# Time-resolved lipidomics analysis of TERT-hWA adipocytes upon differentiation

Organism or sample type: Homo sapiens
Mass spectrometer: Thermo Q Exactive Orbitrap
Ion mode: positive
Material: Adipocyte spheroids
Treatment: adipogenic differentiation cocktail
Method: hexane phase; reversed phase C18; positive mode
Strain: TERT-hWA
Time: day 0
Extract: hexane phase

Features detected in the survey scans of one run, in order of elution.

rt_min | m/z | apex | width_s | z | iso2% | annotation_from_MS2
0.77 | 300.2018 | 1.4e7 | 11 | 1 | - | C12H26O7 [M+NH4]+
0.77 | 256.1757 | 9.1e6 | 11 | 1 | 1 | C10H22O6 [M+NH4]+
0.77 | 344.2280 | 7.9e6 | 11 | 1 | - | C14H30O8 [M+NH4]+
0.77 | 283.1754 | 4.7e6 | 14 | 1 | - |
0.77 | 388.2543 | 4.3e6 | 11 | 1 | - |
0.77 | 261.1119 | 3.5e6 | 8 | - | - |
0.77 | 284.2069 | 3.0e6 | 14 | 1 | - |
0.77 | 432.2807 | 2.7e6 | 11 | - | - |
0.77 | 300.1832 | 2.3e6 | 8 | - | - |
0.77 | 284.1876 | 1.8e6 | 8 | - | - |
0.77 | 476.3068 | 1.7e6 | 8 | - | - |
0.77 | 344.2098 | 1.2e6 | 8 | - | - |
0.77 | 328.2131 | 1.2e6 | 8 | - | - |
0.77 | 314.1811 | 1.1e6 | 8 | - | - |
0.77 | 402.2337 | 9.5e5 | 8 | 1 | - |
0.77 | 327.2013 | 7.2e5 | 8 | - | - | C14H30O8 [M+H]+
0.77 | 299.1874 | 5.2e5 | 8 | - | - |
0.77 | 416.2492 | 4.7e5 | 8 | - | - |
0.77 | 343.2143 | 3.4e5 | 11 | - | - |
0.77 | 460.2756 | 2.9e5 | 8 | - | - |
0.77 | 566.8894 | 2.8e5 | 16 | - | - |
0.77 | 372.2400 | 2.8e5 | 8 | - | - |
0.77 | 556.8604 | 2.5e5 | 14 | - | - |
0.77 | 624.8481 | 2.2e5 | 11 | - | - |
0.82 | 318.1525 | 8.6e6 | 8 | 1 | - |
0.82 | 264.1444 | 6.9e6 | 8 | 1 | - | C11H22NO6+
0.82 | 341.2284 | 3.9e6 | 8 | 1 | - |
0.82 | 272.1107 | 3.8e6 | 8 | 1 | - |
0.82 | 284.1707 | 3.5e6 | 11 | - | - |
0.82 | 328.1967 | 3.1e6 | 11 | - | - | C13H30NO8+
0.82 | 314.2175 | 3.0e6 | 11 | 1 | - |
0.82 | 267.1441 | 2.5e6 | 8 | - | - | C11H23O7+
0.82 | 270.1913 | 2.4e6 | 11 | - | - |
0.82 | 312.2019 | 1.6e6 | 8 | - | - | C13H30NO7+
0.82 | 268.1757 | 1.4e6 | 8 | - | - | C11H26NO6+
0.82 | 254.1965 | 1.2e6 | 8 | - | - |
0.82 | 298.1863 | 1.2e6 | 11 | - | - | C12H28NO7+
0.82 | 402.2702 | 1.1e6 | 11 | - | - |
0.82 | 298.2227 | 9.8e5 | 8 | - | - |
0.82 | 328.2331 | 9.7e5 | 11 | 1 | - |
0.82 | 342.2125 | 8.9e5 | 14 | - | - |
0.82 | 386.2387 | 7.8e5 | 11 | - | - | C16H36NO9+
0.82 | 356.2281 | 7.8e5 | 8 | - | - |
0.82 | 372.2228 | 7.2e5 | 11 | - | - |
0.82 | 362.1593 | 7.0e5 | 8 | - | - |
0.82 | 254.1601 | 6.6e5 | 11 | - | - |
0.82 | 446.2964 | 5.9e5 | 11 | - | - |
0.82 | 282.1914 | 5.5e5 | 8 | - | - |
0.82 | 342.2484 | 4.7e5 | 8 | - | - |
0.82 | 498.9018 | 3.7e5 | 14 | - | - |
0.82 | 326.2175 | 3.4e5 | 11 | - | - |
0.82 | 430.2651 | 2.7e5 | 11 | - | - |
0.82 | 372.2593 | 2.7e5 | 14 | - | - |
0.82 | 309.2025 | 2.6e5 | 16 | - | - |
0.82 | 400.2545 | 2.6e5 | 8 | - | - |
0.82 | 283.1518 | 2.5e5 | 8 | - | - |
0.82 | 282.1549 | 2.4e5 | 8 | - | - |
0.82 | 298.2034 | 2.2e5 | 16 | - | - |
0.87 | 252.2172 | 2.9e6 | 8 | - | - |
0.87 | 322.2379 | 2.8e6 | 8 | - | - | C19H32NO3+
0.87 | 251.1856 | 2.3e6 | 11 | 1 | 10 | C12H27O5+
0.87 | 268.2121 | 1.6e6 | 8 | - | - |
0.87 | 296.2434 | 9.2e5 | 8 | - | - |
0.87 | 285.1674 | 6.8e5 | 8 | - | - |
0.87 | 264.2325 | 6.2e5 | 8 | - | - |
0.87 | 444.2446 | 5.8e5 | 11 | - | - | C18H38NO11+
0.87 | 312.2383 | 5.8e5 | 8 | - | - | C14H34NO6+
0.87 | 255.1574 | 5.3e5 | 11 | - | - |
0.87 | 292.2120 | 4.5e5 | 16 | - | - |
0.87 | 273.1674 | 4.1e5 | 11 | - | - |
0.87 | 355.2442 | 3.9e5 | 8 | - | - |
0.87 | 332.1683 | 3.7e5 | 8 | - | - |
0.87 | 308.2434 | 3.6e5 | 8 | - | - |
0.87 | 290.2328 | 3.3e5 | 16 | - | - |
0.87 | 309.2274 | 2.7e5 | 14 | - | - |
0.87 | 278.2481 | 2.3e5 | 8 | - | - |
0.91 | 336.2535 | 1.4e6 | 8 | - | - | C20H34NO3+
0.91 | 322.1864 | 6.9e5 | 11 | - | - |
0.91 | 323.2179 | 5.3e5 | 8 | - | - |
0.91 | 299.1105 | 3.1e5 | 11 | - | - |
0.91 | 277.1285 | 3.0e5 | 11 | - | - | C12H21O7+
0.91 | 300.1420 | 2.9e5 | 14 | - | - |
0.91 | 278.1601 | 2.1e5 | 11 | - | - |
0.96 | 353.2284 | 1.1e6 | 8 | - | - |
0.96 | 262.1288 | 9.9e5 | 8 | - | - | C11H20NO6+
0.96 | 308.1707 | 2.8e5 | 11 | - | - | C13H26NO7+
1.00 | 327.0083 | 8.7e5 | 14 | - | - |
1.00 | 329.0053 | 8.2e5 | 14 | - | - |
1.00 | 375.3372 | 7.9e5 | 11 | 1 | - | C24H43N2O+
1.00 | 257.1287 | 6.9e5 | 8 | - | - |
1.00 | 348.3263 | 6.3e5 | 8 | - | - | C23H42NO+
1.00 | 372.0662 | 5.6e5 | 11 | - | - |
1.00 | 374.0632 | 5.3e5 | 11 | - | - |
1.00 | 279.0936 | 4.7e5 | 11 | 1 | - |
1.00 | 300.2170 | 3.7e5 | 11 | - | - |
1.00 | 331.0023 | 2.6e5 | 14 | - | - |
1.00 | 300.2536 | 2.1e5 | 11 | - | - |
1.05 | 266.2328 | 2.3e5 | 14 | - | - | C13H32NO4+
1.09 | 318.1913 | 5.3e5 | 11 | - | - | C15H28NO6+
1.23 | 342.2278 | 2.6e5 | 11 | - | - | C18H32NO5+
1.36 | 354.2852 | 3.4e6 | 11 | - | - | C17H40NO6+
1.36 | 382.3167 | 2.6e5 | 8 | - | - |
1.40 | 323.2220 | 2.4e5 | 11 | - | - |
1.40 | 356.2435 | 2.4e5 | 13 | - | - | C19H34NO5+
1.45 | 348.2384 | 4.9e6 | 11 | 1 | - |
1.45 | 320.2071 | 4.6e6 | 11 | 1 | - |
1.45 | 325.1624 | 5.3e5 | 11 | - | - |
1.49 | 294.2068 | 6.9e6 | 11 | 1 | 1 | C17H28NO3+
1.49 | 322.2379 | 6.3e6 | 11 | 1 | - |
1.49 | 277.1803 | 4.4e5 | 11 | - | - |
1.49 | 498.3950 | 2.3e5 | 13 | 1 | - |
1.54 | 339.2170 | 3.1e5 | 11 | - | - |
1.54 | 384.2750 | 3.0e5 | 19 | 1 | - |
1.58 | 382.2593 | 3.3e5 | 11 | - | - |
1.63 | 267.1959 | 3.1e6 | 11 | 1 | - |
1.63 | 312.2537 | 1.3e6 | 11 | 1 | - |
1.67 | 358.2016 | 2.1e6 | 13 | 1 | - |
1.80 | 463.3434 | 2.3e5 | 13 | 2 | - |
1.85 | 267.1723 | 3.5e6 | 11 | 1 | - |
1.85 | 312.2301 | 1.3e6 | 11 | 1 | - |
1.85 | 304.2637 | 5.5e5 | 13 | 1 | - | C20H34NO+
1.89 | 279.1594 | 1.3e7 | 10 | 1 | 1 | C16H23O4+
1.89 | 324.2172 | 1.0e7 | 10 | 1 | 2 | C18H30NO4+
1.89 | 301.1414 | 4.0e6 | 10 | 1 | - |
1.89 | 259.1908 | 5.4e5 | 13 | 1 | - |
1.89 | 406.2805 | 4.2e5 | 101 | 1 | - |
1.89 | 317.1154 | 3.0e5 | 10 | - | - |
1.89 | 441.3304 | 2.7e5 | 13 | 2 | - |
1.94 | 399.2512 | 6.1e5 | 11 | 1 | - |
1.94 | 304.2488 | 4.7e5 | 13 | 1 | - |
1.94 | 419.3171 | 2.8e5 | 16 | 2 | - |
1.98 | 776.5738 | 3.6e5 | 16 | 1 | - |
2.03 | 732.5476 | 5.4e5 | 16 | 1 | 12 |
2.07 | 688.5213 | 7.6e5 | 16 | 1 | 10 |
2.11 | 644.4950 | 1.0e6 | 16 | 1 | 10 |
2.16 | 600.4688 | 1.5e6 | 16 | 1 | 8 |
2.16 | 482.3696 | 2.4e5 | 19 | 1 | - | C24H52NO8+
2.20 | 556.4426 | 1.9e6 | 16 | 1 | 7 |
2.20 | 438.3432 | 2.6e5 | 19 | 1 | - | C22H48NO7+
2.25 | 634.4532 | 2.8e5 | 16 | 1 | - |
2.25 | 394.3168 | 2.4e5 | 19 | 1 | - |
2.29 | 512.4164 | 2.3e6 | 16 | 1 | 5 | C26H58NO8+
2.29 | 590.4269 | 5.2e5 | 16 | 1 | 7 |
2.34 | 468.3901 | 2.6e6 | 16 | 1 | 5 |
2.34 | 546.4008 | 1.1e6 | 16 | 1 | 6 | C29H56NO8+
2.38 | 448.2911 | 6.1e5 | 11 | 1 | - |
2.38 | 403.2331 | 3.5e5 | 11 | 1 | - |
2.38 | 425.2150 | 2.8e5 | 11 | - | - |
2.42 | 424.3637 | 2.9e6 | 16 | 1 | 4 |
2.42 | 502.3745 | 2.3e6 | 16 | 1 | 6 |
2.47 | 363.3108 | 2.8e5 | 19 | 1 | - | C20H43O5+
2.51 | 458.3482 | 2.8e6 | 16 | 1 | 5 |
2.51 | 380.3374 | 2.2e6 | 19 | 1 | 3 |
2.51 | 408.3688 | 5.3e5 | 19 | 1 | - |
2.51 | 486.3795 | 4.3e5 | 16 | 1 | - |
2.56 | 414.3219 | 2.5e6 | 19 | 1 | 4 |
2.56 | 442.3533 | 7.3e5 | 16 | 1 | 5 |
2.60 | 336.3110 | 1.3e6 | 19 | 1 | 2 |
2.60 | 364.3424 | 6.7e5 | 19 | 1 | - |
2.60 | 319.2846 | 2.7e5 | 19 | 1 | - |
2.60 | 368.2800 | 2.3e5 | 16 | 1 | - |
2.60 | 340.2486 | 2.1e5 | 16 | 1 | - |
2.65 | 370.2956 | 1.5e6 | 19 | 1 | 3 | C21H40NO4+
2.65 | 398.3270 | 9.5e5 | 19 | 1 | - |
2.65 | 320.3163 | 5.0e5 | 19 | 1 | - |
2.69 | 343.2036 | 2.2e6 | 11 | 1 | - | C18H32O4P+
2.69 | 388.2616 | 1.8e6 | 11 | 1 | - |
2.69 | 360.2300 | 2.2e5 | 11 | - | - |
2.78 | 452.3585 | 2.3e5 | 11 | 1 | - |
2.83 | 600.4689 | 2.1e5 | 19 | 1 | - |
2.91 | 556.4428 | 3.2e5 | 19 | 1 | - | C28H62NO9+
2.91 | 408.3325 | 2.7e5 | 11 | 1 | - |
2.96 | 408.2304 | 3.3e5 | 204 | - | - |
3.00 | 512.4166 | 4.5e5 | 19 | 1 | - | C26H58NO8+
3.05 | 468.3903 | 5.4e5 | 16 | 1 | - |
3.09 | 414.3221 | 3.2e5 | 13 | 1 | - |
3.09 | 364.3060 | 2.8e5 | 13 | 1 | - |
3.13 | 424.3639 | 6.8e5 | 16 | 1 | - |
3.23 | 380.3375 | 7.3e5 | 16 | 1 | - |
3.23 | 508.1894 | 3.3e5 | 24 | 1 | 25 |
3.23 | 560.4167 | 2.6e5 | 11 | 1 | - |
3.23 | 329.2453 | 2.3e5 | 14 | 1 | - |
3.23 | 480.1580 | 2.2e5 | 24 | 1 | 25 |
3.36 | 336.3111 | 7.3e5 | 16 | 1 | - |
3.36 | 516.3904 | 3.7e5 | 11 | 1 | - |
3.36 | 319.2847 | 2.3e5 | 16 | 1 | - |
3.45 | 275.2585 | 5.1e5 | 16 | 1 | - |
3.45 | 320.3163 | 4.9e5 | 19 | 1 | - |
3.45 | 292.2850 | 4.5e5 | 19 | 1 | - |
3.45 | 306.3006 | 3.8e5 | 64 | 1 | - |
3.45 | 297.2407 | 2.3e5 | 16 | 1 | - |
3.49 | 334.3318 | 4.2e5 | 59 | - | - |
3.49 | 472.3641 | 3.8e5 | 13 | 1 | - |
3.49 | 289.2741 | 3.2e5 | 59 | - | - | C17H37O3+
3.54 | 315.2322 | 5.2e6 | 11 | 1 | - | C21H31O2+
3.54 | 420.3327 | 3.4e5 | 11 | - | - |
3.58 | 492.3328 | 3.8e5 | 11 | 1 | - |
3.58 | 429.2635 | 2.6e5 | 13 | 1 | - |
3.67 | 360.3111 | 9.3e5 | 11 | 1 | - |
3.67 | 315.2531 | 5.9e5 | 11 | 1 | - | Dibutyl sebacate, C18H34O4 [M+H]+
3.67 | 332.2798 | 3.4e5 | 14 | - | - |
3.67 | 337.2352 | 3.2e5 | 11 | - | - |
3.72 | 428.3377 | 3.7e5 | 11 | 1 | - | C24H46NO5+
3.94 | 384.3112 | 2.2e5 | 13 | 1 | - |
3.98 | 404.3012 | 1.6e8 | 11 | 1 | 3 | C21H42NO6+
3.98 | 432.3324 | 9.4e7 | 11 | 1 | 4 |
3.98 | 409.2562 | 4.3e7 | 11 | 1 | 3 |
3.98 | 271.1905 | 1.3e7 | 11 | 1 | 1 | C15H27O4+
3.98 | 425.2304 | 9.3e6 | 11 | 1 | 7 |
3.98 | 795.5234 | 4.1e6 | 8 | 1 | - | C42H76NaO12+
3.98 | 418.3167 | 1.5e6 | 11 | 1 | - |
3.98 | 460.3631 | 5.5e5 | 8 | 1 | - |
3.98 | 446.3476 | 4.8e5 | 11 | 1 | - |
3.98 | 477.2436 | 4.7e5 | 8 | - | - |
3.98 | 488.3954 | 4.3e5 | 8 | - | - |
3.98 | 474.3787 | 2.8e5 | 8 | - | - |
3.98 | 450.2821 | 2.2e5 | 8 | - | - | C23H41NNaO6+
4.07 | 368.2304 | 2.5e6 | 19 | - | - |
4.12 | 374.2693 | 2.5e6 | 11 | 1 | - |
4.12 | 402.3010 | 1.9e6 | 11 | - | - |
4.12 | 357.2429 | 2.8e5 | 11 | - | - |
4.12 | 584.4738 | 2.1e5 | 27 | 1 | - |
4.21 | 367.2271 | 9.3e6 | 21 | - | - | C24H31O3+
4.21 | 540.4477 | 3.1e5 | 27 | 1 | - |
4.21 | 369.2335 | 3.1e5 | 19 | - | - |
4.25 | 412.2849 | 6.9e6 | 16 | 1 | 4 |
4.25 | 389.2090 | 1.6e6 | 14 | 1 | - |
4.25 | 384.2536 | 1.4e6 | 11 | 1 | - | C24H34NO3+
4.25 | 554.1767 | 6.1e5 | 22 | 1 | 31 |
4.25 | 430.2356 | 4.1e5 | 14 | 1 | - |
4.25 | 582.2080 | 2.8e5 | 19 | 1 | 31 |
4.25 | 405.1830 | 2.4e5 | 14 | 1 | - |
4.30 | 496.4214 | 4.1e5 | 30 | 1 | - | C26H58NO7+
4.39 | 452.3951 | 4.7e5 | 32 | 1 | - |
4.39 | 341.2478 | 3.8e5 | 11 | - | - |
4.39 | 358.3318 | 2.6e5 | 19 | 1 | - |
4.43 | 401.3055 | 2.9e5 | 8 | - | - |
4.52 | 408.3689 | 5.3e5 | 38 | 1 | - |
4.57 | 355.2271 | 4.1e5 | 11 | 1 | - |
4.57 | 504.3244 | 3.6e5 | 8 | - | - |
4.61 | 425.3055 | 4.2e5 | 11 | 1 | - |
4.61 | 470.3637 | 2.5e5 | 8 | - | - |
4.65 | 364.3424 | 5.0e5 | 19 | 1 | - |
4.79 | 348.3475 | 2.4e5 | 32 | 1 | - |
4.79 | 303.2897 | 2.2e5 | 27 | - | - | C18H39O3+
4.83 | 353.2479 | 6.3e5 | 13 | 1 | - |
4.83 | 374.2219 | 4.4e5 | 13 | 1 | - |
4.83 | 352.2402 | 3.3e5 | 13 | - | - |
4.83 | 390.1960 | 2.7e5 | 13 | - | - |
4.88 | 393.2901 | 3.0e5 | 27 | - | - |
4.96 | 902.3952 | 2.5e5 | 11 | - | - |
5.10 | 425.3055 | 2.9e5 | 11 | - | - |
5.19 | 411.2899 | 4.8e5 | 11 | - | - |
5.19 | 451.2823 | 3.0e5 | 11 | 1 | - |
5.24 | 421.2741 | 3.7e5 | 8 | 1 | - |
5.24 | 317.3052 | 3.6e5 | 25 | 1 | - | C19H41O3+
5.24 | 362.3630 | 2.3e5 | 27 | 1 | - |
5.28 | 448.3213 | 1.2e6 | 8 | 1 | - |
5.33 | 628.1952 | 9.3e5 | 16 | 1 | 37 |
5.33 | 527.3737 | 4.6e5 | 11 | - | - |
5.33 | 572.4316 | 3.9e5 | 11 | - | - |
5.37 | 472.3790 | 4.0e5 | 19 | 1 | - |
5.42 | 399.2897 | 7.1e5 | 11 | 1 | - |
5.42 | 444.3476 | 5.0e5 | 8 | 1 | - |
5.46 | 284.2950 | 2.2e6 | 11 | 1 | - |
5.46 | 634.4472 | 2.1e6 | 11 | 1 | - |
5.46 | 571.3788 | 1.4e6 | 11 | 1 | - |
5.46 | 606.4160 | 8.3e5 | 8 | 1 | - |
5.46 | 611.3713 | 7.7e5 | 11 | - | - |
5.55 | 489.3006 | 2.3e5 | 11 | - | - |
5.65 | 391.2846 | 2.4e7 | 49 | 1 | - |
5.65 | 436.3425 | 2.2e7 | 68 | 1 | 5 | C26H46NO4+
5.65 | 413.2666 | 1.4e7 | 54 | 1 | 4 |
5.65 | 429.2407 | 2.8e6 | 68 | 1 | 5 |
5.65 | 803.5437 | 1.2e6 | 19 | 1 | 15 |
5.65 | 454.2932 | 6.3e5 | 49 | 1 | - |
5.65 | 492.4052 | 5.1e5 | 41 | 1 | - |
5.65 | 422.3268 | 4.6e5 | 46 | 1 | - |
5.65 | 450.3581 | 2.4e5 | 65 | 1 | - |
5.83 | 371.3159 | 3.1e7 | 11 | 1 | 3 | Di(2-ethylhexyl) adipate, C22H42O4 [M+H]+
5.83 | 416.3737 | 2.8e7 | 11 | 1 | 4 |
5.83 | 393.2977 | 2.1e7 | 11 | 1 | 3 |
5.83 | 388.3425 | 1.4e7 | 11 | 1 | 3 | C22H42O4 [M+NH4]+
5.83 | 409.2718 | 2.2e6 | 11 | 1 | - |
5.83 | 783.5750 | 1.5e6 | 11 | 1 | 16 |
5.83 | 259.1906 | 7.5e5 | 11 | 1 | - |
5.83 | 402.3579 | 6.3e5 | 11 | 1 | - |
5.83 | 472.4364 | 3.8e5 | 11 | - | - |
5.83 | 545.3398 | 3.5e5 | 57 | 1 | - |
5.83 | 444.4049 | 3.0e5 | 11 | - | - |
5.83 | 562.3664 | 2.9e5 | 54 | 1 | - |
5.83 | 458.4206 | 2.5e5 | 14 | - | - |
5.83 | 430.3895 | 2.2e5 | 14 | - | - |
5.83 | 460.3061 | 2.2e5 | 57 | 1 | - |
5.87 | 442.3317 | 1.1e6 | 8 | 1 | - |
5.87 | 470.3634 | 1.1e6 | 11 | 1 | - |
5.87 | 425.3053 | 1.0e6 | 13 | 1 | - |
5.92 | 590.3976 | 4.8e5 | 54 | 1 | - |
6.01 | 368.2351 | 6.9e5 | 14 | 1 | - |
6.01 | 538.1454 | 3.8e5 | 24 | 1 | 30 |
6.05 | 476.3294 | 2.2e6 | 54 | 1 | 5 |
6.05 | 478.1785 | 2.7e5 | 49 | 1 | 25 |
6.05 | 300.8956 | 2.3e5 | 802 | - | - |
6.10 | 504.3607 | 3.3e6 | 57 | 1 | 6 |
6.10 | 481.2847 | 7.4e5 | 51 | 1 | 6 |
6.10 | 459.3027 | 7.2e5 | 54 | - | - |
6.14 | 338.3420 | 4.1e5 | 14 | - | - |
6.14 | 574.3898 | 2.4e5 | 11 | - | - |
6.19 | 702.2143 | 8.0e5 | 13 | 1 | 49 |
6.28 | 983.5659 | 2.5e5 | 19 | 1 | 26 |
6.32 | 312.3264 | 5.3e5 | 16 | 1 | - |
6.41 | 419.3161 | 1.9e6 | 51 | 1 | 4 |
6.41 | 464.3742 | 1.9e6 | 56 | 1 | - |
6.41 | 441.2981 | 1.6e6 | 51 | 1 | 5 |
6.54 | 457.2721 | 3.8e5 | 48 | 1 | - |
6.63 | 548.3872 | 5.0e6 | 11 | 1 | 6 |
6.63 | 503.3292 | 3.5e6 | 11 | 1 | 6 |
6.63 | 442.3321 | 2.9e6 | 11 | 1 | 5 |
6.63 | 520.3559 | 2.2e6 | 11 | 1 | 6 |
6.63 | 470.3636 | 2.1e6 | 11 | 1 | - |
6.63 | 425.3056 | 1.8e6 | 11 | 1 | - |
6.63 | 525.3113 | 7.9e5 | 11 | 1 | - |
6.63 | 604.4005 | 6.7e5 | 11 | 1 | - |
6.63 | 604.4499 | 4.8e5 | 11 | 1 | - |
6.63 | 450.3373 | 4.0e5 | 11 | - | - |
6.63 | 632.4316 | 3.3e5 | 8 | 1 | - |
6.63 | 472.3191 | 3.1e5 | 11 | 1 | - |
6.63 | 369.2430 | 2.4e5 | 11 | - | - |
6.63 | 590.4338 | 2.4e5 | 11 | - | - |
6.68 | 381.2793 | 3.7e5 | 11 | - | - |
6.72 | 634.4476 | 7.2e5 | 11 | 1 | - |
6.72 | 606.4166 | 2.6e5 | 8 | 1 | - |
6.72 | 589.3898 | 2.2e5 | 11 | - | - |
6.81 | 312.3264 | 9.4e5 | 13 | 1 | - |
6.90 | 338.3420 | 3.9e6 | 13 | 1 | - |
6.90 | 360.3239 | 4.7e5 | 13 | 1 | - |
6.94 | 455.3138 | 1.7e6 | 29 | 1 | 5 |
6.94 | 433.3319 | 1.6e6 | 32 | 1 | 5 |
6.94 | 478.3899 | 1.6e6 | 32 | 1 | 6 |
6.99 | 618.4526 | 5.2e5 | 13 | 1 | 10 |
6.99 | 471.2879 | 3.2e5 | 32 | 1 | - |
7.03 | 573.3948 | 6.0e5 | 11 | 1 | - |
7.07 | 914.4319 | 4.8e5 | 11 | 1 | - |
7.07 | 891.3559 | 3.3e5 | 11 | 1 | - |
7.07 | 886.4007 | 3.1e5 | 11 | 1 | - |
7.07 | 372.1363 | 2.2e5 | 576 | - | - |
7.12 | 552.1975 | 1.0e6 | 27 | 1 | 29 |
7.12 | 612.1641 | 5.8e5 | 16 | 1 | 37 |
7.12 | 374.0634 | 2.8e5 | 554 | - | - |
7.12 | 358.2508 | 2.1e5 | 485 | - | - |
7.16 | 776.2331 | 6.9e5 | 13 | 1 | 57 |
7.25 | 647.4229 | 6.6e5 | 11 | 1 | 9 |
7.25 | 710.4914 | 4.5e5 | 11 | 1 | - |
7.25 | 367.2270 | 3.6e5 | 11 | - | - | C24H31O3+
7.43 | 492.4053 | 1.4e7 | 40 | 1 | 6 |
7.43 | 534.3951 | 4.8e5 | 13 | 1 | - |
7.43 | 510.3561 | 2.9e5 | 27 | 1 | - |
7.47 | 447.3474 | 1.9e7 | 40 | 1 | 5 |
7.47 | 469.3294 | 1.4e7 | 40 | 1 | 5 |
7.47 | 485.3034 | 3.0e6 | 40 | 1 | 6 |
7.47 | 915.6692 | 1.5e6 | 21 | 1 | 22 |
7.47 | 859.6065 | 2.8e5 | 37 | 1 | 17 |
7.56 | 616.4367 | 1.4e6 | 11 | 1 | 11 |
7.56 | 571.3789 | 6.4e5 | 13 | 1 | - |
7.56 | 515.3163 | 5.8e5 | 13 | 1 | - |
7.56 | 593.3607 | 4.9e5 | 11 | 1 | - |
7.56 | 1039.7005 | 2.2e5 | 11 | 1 | - |
7.60 | 525.3006 | 4.9e5 | 11 | 1 | - |
7.65 | 421.3102 | 2.4e5 | 11 | - | - |
7.74 | 548.4679 | 4.9e5 | 43 | 1 | - |
7.78 | 425.3632 | 7.1e5 | 40 | 1 | - |
7.78 | 534.4523 | 3.4e5 | 43 | - | - |
7.78 | 520.4367 | 3.1e5 | 45 | - | - |
7.78 | 929.6851 | 2.4e5 | 13 | 1 | - |
7.83 | 470.4210 | 5.2e5 | 40 | 1 | - |
7.83 | 426.3135 | 2.4e5 | 11 | - | - |
7.87 | 461.3632 | 2.3e6 | 32 | 1 | 6 |
7.87 | 506.4212 | 2.0e6 | 35 | 1 | 7 | C31H56NO4+
7.92 | 483.3453 | 2.1e6 | 32 | 1 | 6 |
7.92 | 499.3191 | 4.6e5 | 32 | 1 | - |
8.05 | 432.3006 | 4.3e5 | 11 | 1 | - |
8.09 | 513.3010 | 3.9e5 | 13 | 1 | - |
8.18 | 850.2523 | 4.5e5 | 11 | 1 | 67 |
8.18 | 516.4269 | 3.2e5 | 22 | 1 | - | C29H54O6 [M+NH4]+
8.18 | 521.3823 | 2.3e5 | 24 | 1 | - | C29H54O6 [M+Na]+
8.23 | 694.4607 | 2.8e5 | 11 | 1 | - |
8.27 | 686.1832 | 4.0e5 | 14 | 1 | 53 |
8.32 | 467.3173 | 2.2e5 | 19 | 1 | - |
8.32 | 490.3933 | 2.1e5 | 19 | 1 | - |
8.37 | 626.2164 | 1.3e6 | 19 | 1 | 39 |
8.50 | 513.3011 | 2.3e5 | 13 | - | - |
8.54 | 553.3908 | 6.7e5 | 11 | 1 | - |
8.54 | 531.4088 | 4.6e5 | 13 | 1 | - |
8.54 | 547.3794 | 4.3e5 | 11 | 1 | - |
8.54 | 592.4374 | 2.6e5 | 11 | 1 | - |
8.54 | 576.4667 | 2.4e5 | 11 | 1 | - |
8.72 | 722.5284 | 4.4e5 | 11 | 1 | - |
8.72 | 677.4705 | 4.0e5 | 11 | 1 | - |
8.81 | 608.4685 | 2.3e5 | 11 | 1 | - |
8.86 | 1194.8205 | 2.3e5 | 11 | 1 | 40 |
